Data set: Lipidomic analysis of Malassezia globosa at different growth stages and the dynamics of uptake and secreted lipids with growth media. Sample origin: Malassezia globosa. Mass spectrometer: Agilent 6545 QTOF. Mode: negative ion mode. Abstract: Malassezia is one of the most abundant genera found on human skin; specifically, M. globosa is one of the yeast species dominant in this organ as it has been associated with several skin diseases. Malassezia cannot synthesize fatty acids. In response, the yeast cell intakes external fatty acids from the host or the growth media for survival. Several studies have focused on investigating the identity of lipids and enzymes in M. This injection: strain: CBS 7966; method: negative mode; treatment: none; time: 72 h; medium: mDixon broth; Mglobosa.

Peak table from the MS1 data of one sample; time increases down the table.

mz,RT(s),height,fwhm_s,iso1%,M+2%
491.325,1626,1.1e3,4,-,-
129.002,1626,1.1e3,8,-,-
501.326,1626,9.4e2,6,-,-
559.329,1627,1.3e3,15,-,-
558.331,1627,1.2e3,17,-,-
501.320,1627,1.0e3,4,-,-
207.011,1627,1.6e3,6,-,-
505.318,1627,1.4e3,17,52,-
503.321,1627,1.2e3,19,-,-
518.320,1627,9.0e2,15,-,-
533.318,1628,1.2e3,2,-,-
513.329,1628,1.5e3,9,-,-
504.322,1628,1.4e3,6,-,-
463.319,1628,1.4e3,11,-,-
475.308,1629,1.3e3,18,-,-
247.061,1629,1.3e3,15,-,-
113.003,1629,1.6e3,22,-,-
116.935,1630,9.9e2,3,-,-
502.324,1630,9.6e2,8,-,-
1079.976,1630,8.6e2,7,-,-
163.003,1631,1.2e3,2,-,-
116.921,1631,1.1e3,6,-,-
177.000,1631,1.2e3,6,-,-
491.321,1631,1.1e3,17,-,-
151.000,1631,1.1e3,4,-,-
112.007,1631,1.1e3,10,-,-
128.998,1632,1.3e3,4,-,-
246.065,1632,1.1e3,2,-,-
463.324,1632,1.3e3,3,-,-
129.003,1633,9.2e2,4,-,-
160.009,1633,1.3e3,5,-,-
191.016,1634,1.3e3,8,-,-
192.013,1635,1.2e3,3,-,-
247.023,1636,1.1e3,5,-,-
235.024,1636,8.5e2,10,-,-
136.891,1636,8.8e2,4,-,-
246.065,1637,1.1e3,2,-,-
223.028,1637,9.9e2,2,-,-
114.936,1637,1.7e3,12,-,-
246.028,1638,1.1e3,2,-,-
248.024,1638,1.7e3,14,-,-
129.000,1638,1.5e3,2,-,-
206.014,1639,1.3e3,22,-,-
232.013,1640,1.7e3,11,-,-
247.024,1640,1.4e3,5,-,-
218.032,1640,1.1e3,5,-,-
190.019,1640,1.1e3,13,-,-
231.014,1640,8.6e2,6,-,-
223.025,1641,1.4e3,6,-,-
116.933,1641,1.2e3,4,-,-
109.009,1641,9.7e2,3,-,-
173.010,1641,8.6e2,29,-,-
174.025,1641,1.3e3,2,-,-
150.003,1642,9.1e2,7,-,-
186.007,1642,1.6e3,2,-,-
201.023,1642,1.3e3,8,-,-
146.013,1642,1.4e3,2,-,-
223.028,1642,1.3e3,4,-,-
235.023,1642,9.0e2,3,-,-
192.015,1643,1.4e3,9,-,-
105.006,1643,8.2e2,2,-,-
187.003,1643,1.9e3,12,-,-
264.036,1643,1.0e3,4,-,-
129.021,1643,1.7e3,7,-,-
105.017,1643,1.6e3,9,-,-
237.019,1644,9.1e2,12,-,-
263.036,1644,9.0e2,8,-,-
207.010,1646,1.7e3,10,-,-
128.002,1646,9.1e2,3,-,-
156.013,1647,1.2e3,9,-,-
136.892,1647,1.0e3,3,-,-
194.011,1647,9.9e2,6,-,-
223.028,1648,1.7e3,2,-,-
193.011,1648,1.5e3,9,-,-
107.013,1649,1.2e3,9,-,-
151.000,1650,1.3e3,3,-,-
231.013,1650,1.2e3,5,-,-
129.002,1651,8.8e2,4,-,-
223.021,1652,1.5e3,12,-,-
339.328,1653,9.3e2,3,-,-
116.933,1654,9.9e2,6,-,-
151.021,1655,9.2e2,5,-,-
195.007,1656,9.6e2,6,-,-
214.832,1657,9.2e2,5,-,-
264.033,1657,8.5e2,4,-,-
223.025,1658,1.3e3,13,-,-
153.016,1658,1.3e3,5,-,-
181.010,1658,9.2e2,2,-,-
134.895,1659,1.1e3,3,-,-
265.032,1659,9.5e2,12,-,-
115.020,1660,9.2e2,2,-,-
138.860,1661,8.9e2,5,-,-
246.027,1662,1.1e3,8,-,-
190.020,1662,8.5e2,6,-,-
187.004,1663,1.2e3,4,-,-
180.014,1663,9.2e2,8,-,-
194.011,1664,9.2e2,7,-,-
187.839,1664,9.2e2,5,-,-
193.010,1664,8.8e2,3,-,-
151.000,1664,8.7e2,11,-,-
